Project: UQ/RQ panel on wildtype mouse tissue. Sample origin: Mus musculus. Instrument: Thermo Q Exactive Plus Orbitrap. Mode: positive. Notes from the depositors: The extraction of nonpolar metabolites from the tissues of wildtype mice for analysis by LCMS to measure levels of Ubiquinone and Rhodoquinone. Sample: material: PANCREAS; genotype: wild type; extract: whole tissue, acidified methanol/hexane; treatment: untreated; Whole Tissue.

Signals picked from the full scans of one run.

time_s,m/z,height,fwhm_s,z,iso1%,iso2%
589,967.491,3.2e4,1,-,-,-
589,899.487,2.8e4,2,-,-,-
589,983.300,1.7e4,3,-,-,-
589,832.586,4.1e4,3,-,-,-
589,779.574,2.5e4,5,-,-,-
589,894.482,2.8e4,3,-,-,-
589,706.541,2.4e4,3,-,-,-
589,831.425,2.3e4,1,-,-,-
589,892.646,4.4e4,12,-,-,-
589,852.455,4.3e4,5,-,-,-
589,795.573,2.9e4,8,-,-,-
589,860.420,2.5e4,1,-,-,-
589,903.552,2.3e4,1,-,-,-
589,996.503,1.9e4,3,-,-,-
589,948.555,1.8e4,2,-,-,-
589,867.451,2.5e4,2,-,-,-
589,982.297,2.4e4,2,-,-,-
589,948.325,1.8e4,1,-,-,-
589,813.400,1.6e4,3,-,-,-
589,985.297,1.6e4,1,-,-,-
589,800.517,1.6e4,3,-,-,-
590,982.307,1.7e4,5,-,-,-
590,798.596,1.7e4,1,-,-,-
590,900.497,4.4e4,8,-,-,-
590,897.483,2.9e4,9,-,-,-
590,815.408,2.6e4,5,-,-,-
590,967.475,1.9e4,1,-,-,-
590,980.305,1.7e4,2,-,-,-
590,911.560,3.0e4,5,-,-,-
590,826.676,2.4e4,12,-,-,-
590,977.471,2.2e4,2,-,-,-
590,814.404,2.1e4,6,-,-,-
590,918.484,1.8e4,1,-,-,-
590,938.454,1.8e4,2,-,-,-
590,825.469,1.7e4,8,-,-,-
590,838.427,4.3e4,8,-,-,-
590,842.437,3.5e4,6,-,-,-
590,631.553,1.8e4,6,-,-,-
590,656.569,1.7e4,6,-,-,-
590,945.570,3.4e4,1,-,-,-
590,926.528,2.7e4,2,-,-,-
590,896.473,2.2e4,1,-,-,-
590,946.320,1.7e4,4,-,-,-
590,893.649,1.5e4,4,-,-,-
590,868.475,1.9e4,1,-,-,-
590,852.472,4.4e4,2,-,-,-
590,824.457,2.7e4,2,-,-,-
590,843.457,2.3e4,5,-,-,-
590,846.619,2.0e4,15,-,-,-
590,826.461,1.9e4,3,-,-,-
590,805.554,1.7e4,2,-,-,-
590,654.552,1.7e4,12,-,-,-
591,812.398,2.4e4,2,-,-,-
591,815.542,4.2e4,3,-,-,-
591,864.593,2.0e4,5,-,-,-
591,873.473,2.9e4,10,-,-,-
591,764.749,2.7e4,1,-,-,-
591,862.452,1.7e4,1,-,-,-
591,827.487,1.6e4,2,-,-,-
591,801.526,1.6e4,3,-,-,-
591,917.474,3.6e4,5,-,-,-
591,866.445,3.5e4,8,-,-,-
591,840.436,3.2e4,12,-,-,-
591,805.000,2.1e4,6,-,-,-
591,824.461,2.6e4,3,-,-,-
591,815.554,4.4e4,4,-,-,-
591,830.409,3.8e4,10,-,-,-
591,834.463,2.4e4,4,-,-,-
591,884.531,2.3e4,1,-,-,-
591,967.468,2.0e4,2,-,-,-
592,901.504,3.5e4,2,-,-,-
592,847.464,3.0e4,3,-,-,-
592,937.459,2.9e4,7,-,-,-
592,775.544,1.9e4,1,-,-,-
592,775.402,1.7e4,9,-,-,-
592,872.630,1.6e4,6,-,-,-
592,822.434,3.4e4,2,-,-,-
592,945.574,3.2e4,1,-,-,-
592,926.513,2.1e4,1,-,-,-
592,946.548,2.1e4,2,-,-,-
592,868.478,1.8e4,3,-,-,-
592,773.552,3.3e4,2,-,-,-
592,858.518,2.8e4,1,-,-,-
592,803.470,2.5e4,1,-,-,-
592,883.536,2.3e4,2,-,-,-
592,918.479,1.8e4,1,-,-,-
593,853.470,2.7e4,3,-,-,-
593,805.557,2.3e4,2,-,-,-
593,832.442,1.8e4,8,-,-,-
593,822.436,2.9e4,2,-,-,-
593,831.418,2.7e4,3,-,-,-
593,927.512,2.1e4,8,-,-,-
593,834.466,1.9e4,2,-,-,-
593,973.423,1.8e4,3,-,-,-
593,977.450,1.7e4,1,-,-,-
593,996.503,1.7e4,5,-,-,-
593,823.450,1.6e4,4,-,-,-
593,858.425,2.5e4,2,-,-,-
593,731.588,2.7e4,10,-,-,-
593,969.453,1.9e4,2,-,-,-
